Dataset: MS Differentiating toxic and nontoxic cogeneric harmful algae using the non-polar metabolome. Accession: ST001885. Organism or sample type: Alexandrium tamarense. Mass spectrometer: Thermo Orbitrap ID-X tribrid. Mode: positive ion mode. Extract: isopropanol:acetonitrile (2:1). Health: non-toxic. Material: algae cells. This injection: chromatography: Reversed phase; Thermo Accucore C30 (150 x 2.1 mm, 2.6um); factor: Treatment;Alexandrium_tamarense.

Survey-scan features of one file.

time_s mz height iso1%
445 978.755 1.3e6 54
445 994.777 1.2e6 -
445 911.653 9.3e5 -
445 862.750 6.0e5 52
445 1537.172 4.9e5 44
445 1663.378 4.2e5 76
445 885.774 4.1e5 -
445 861.637 3.5e5 -
445 1668.335 3.3e5 -
445 1687.381 3.3e5 -
445 867.718 2.1e6 28
445 1768.368 1.3e6 149
445 1644.125 8.9e5 122
445 1718.352 8.8e5 123
445 963.666 7.3e5 55
446 935.790 2.7e6 -
446 946.786 2.1e6 62
446 1713.397 1.7e6 122
446 1737.397 1.4e6 84
446 932.771 1.2e6 42
446 970.776 8.9e5 -
446 1217.388 6.8e5 72
446 882.756 6.1e5 48
446 1792.368 5.7e5 78
446 1688.385 5.6e5 -
446 1216.387 4.9e5 -
446 931.751 4.9e5 59
446 1507.158 4.6e5 120
446 776.677 4.3e5 -
446 777.680 4.2e5 -
446 1427.002 4.1e5 138
446 1742.353 3.3e5 161
446 1813.428 1.9e6 134
446 852.708 1.4e6 75
446 1377.383 1.3e6 109
446 896.770 8.8e5 55
446 1818.384 8.7e5 115
446 912.656 6.1e5 -
446 982.786 4.6e5 78
446 1378.404 4.1e5 -
447 998.817 2.7e6 77
447 1787.413 1.2e6 112
447 996.802 8.6e5 64
447 1863.444 7.2e5 94
447 545.456 6.3e5 -
447 1421.451 4.6e5 103
447 1762.401 4.5e5 -
447 972.713 4.3e5 64
447 1380.404 3.6e5 123
447 919.679 1.7e6 -
447 1487.200 1.2e6 97
447 958.786 1.1e6 77
447 972.802 1.0e6 66
447 1036.833 1.0e6 78
447 173.449 9.5e5 -
447 893.663 7.7e5 -
447 1838.432 6.5e5 86
447 961.668 5.3e5 81
447 1106.838 5.2e5 -
447 1392.399 4.7e5 59
447 1461.185 4.0e5 -
448 902.723 2.9e6 59
448 826.692 1.2e6 55
448 1050.849 7.7e5 74
448 921.687 4.2e5 -
449 1018.786 2.8e6 57
449 971.710 6.3e5 -
449 902.652 5.6e5 72
449 810.697 5.3e5 -
449 1550.011 3.6e5 91
449 1519.080 3.5e5 -
449 1544.093 1.5e6 119
449 1409.939 9.2e5 73
449 1449.173 7.3e5 109
449 1571.993 5.9e5 106
449 1107.842 4.2e5 -
450 1068.801 2.3e6 83
450 815.547 2.1e6 55
450 1026.849 2.0e6 68
450 970.786 1.3e6 70
450 1570.109 1.1e6 95
450 1430.999 1.1e6 101
450 894.667 3.7e5 -
450 1432.925 3.5e5 -
450 1012.833 2.7e6 86
450 947.710 2.3e6 76
450 1076.864 1.9e6 88
450 1020.802 1.6e6 76
450 884.771 9.8e5 -
450 738.661 6.6e5 46
450 916.668 4.8e5 57
450 820.651 4.6e5 -
451 734.588 1.8e6 42
451 764.677 1.1e6 49
451 717.561 7.8e5 51
451 969.763 5.5e5 -
451 1670.025 3.4e5 -
451 1591.175 9.6e5 92
451 1407.126 4.4e5 81
452 894.754 2.6e6 73
452 836.750 8.8e5 61
452 922.786 8.1e5 52
452 977.837 8.1e5 34
452 923.854 6.3e5 93
452 937.870 5.1e5 73
452 887.653 4.7e5 75
452 1720.368 4.1e5 -
452 908.771 4.1e5 -
452 1842.463 3.7e5 -
452 883.679 3.3e5 -
452 894.745 2.5e6 78
452 897.695 1.1e6 -
452 1444.062 8.7e5 108
452 1770.384 6.3e5 93
453 928.739 2.7e6 76
453 945.774 1.6e6 44
453 944.772 1.2e6 -
453 1765.429 7.6e5 117
453 1791.442 5.8e5 55
453 864.766 4.4e5 49
453 1817.451 4.4e5 -
453 1821.403 4.3e5 -
453 1291.406 7.1e5 109
453 886.780 6.6e5 -
453 1645.340 5.7e5 59
453 1290.406 5.4e5 -
453 1658.160 4.9e5 117
453 937.669 4.2e5 83
454 1451.402 1.5e6 96
454 1470.077 1.5e6 93
454 1689.397 1.1e6 93
454 1501.216 1.1e6 85
454 1639.381 7.1e5 136
454 811.622 6.0e5 52
454 1740.416 5.3e5 100
454 1568.990 4.8e5 213
454 821.660 4.8e5 -
454 1495.471 4.7e5 143
454 1475.200 4.3e5 143
454 1466.418 3.7e5 129
455 904.739 1.8e6 66
455 1094.817 1.6e6 60
455 1563.351 1.2e6 86
455 980.770 9.7e5 57
455 828.708 8.9e5 -
455 848.734 8.7e5 38
455 846.755 8.6e5 77
455 1568.306 6.8e5 151
455 1595.006 6.7e5 126
455 1694.353 6.7e5 152
455 495.441 5.0e5 -
455 1569.994 3.6e5 68
455 1714.401 3.5e5 -
455 1045.805 3.2e5 -
455 751.562 3.1e5 -
455 898.786 1.8e6 63
455 1613.367 1.5e6 107
455 1618.322 1.1e6 126
455 1663.382 8.0e5 112
455 1605.191 6.0e5 -
455 832.739 4.6e5 64
455 1589.362 4.4e5 -
455 1108.854 3.4e5 88
455 1744.368 3.1e5 138
456 884.770 2.9e6 66
456 868.739 2.8e6 67
456 954.755 1.2e6 62
456 1606.194 1.1e6 35
456 861.637 5.7e5 61
456 896.771 5.7e5 83
456 1739.413 5.5e5 -
456 1668.337 5.4e5 144
456 1638.370 5.1e5 -
456 1587.351 4.6e5 -
456 882.755 4.3e5 -
456 1643.325 3.5e5 -
456 726.661 3.1e5 -
456 819.648 1.5e6 56
456 1433.152 7.1e5 113
456 1644.336 7.0e5 -
456 802.692 6.8e5 78
456 898.750 6.7e5 39
456 866.781 6.0e5 -
457 995.789 1.1e6 -
457 1715.412 5.2e5 126
457 361.222 3.9e5 -
457 832.697 2.3e6 58
457 1459.169 1.1e6 118
457 1721.371 5.7e5 134
457 1671.355 5.6e5 -
457 1558.130 4.7e5 114
458 1672.176 7.8e5 116
458 823.823 4.1e5 60
458 900.744 4.0e5 69
458 1573.216 3.3e5 97
458 870.755 2.1e6 65
458 1767.444 1.2e6 110
458 1719.434 6.1e5 -
458 1817.459 5.5e5 160
458 1489.216 4.5e5 93
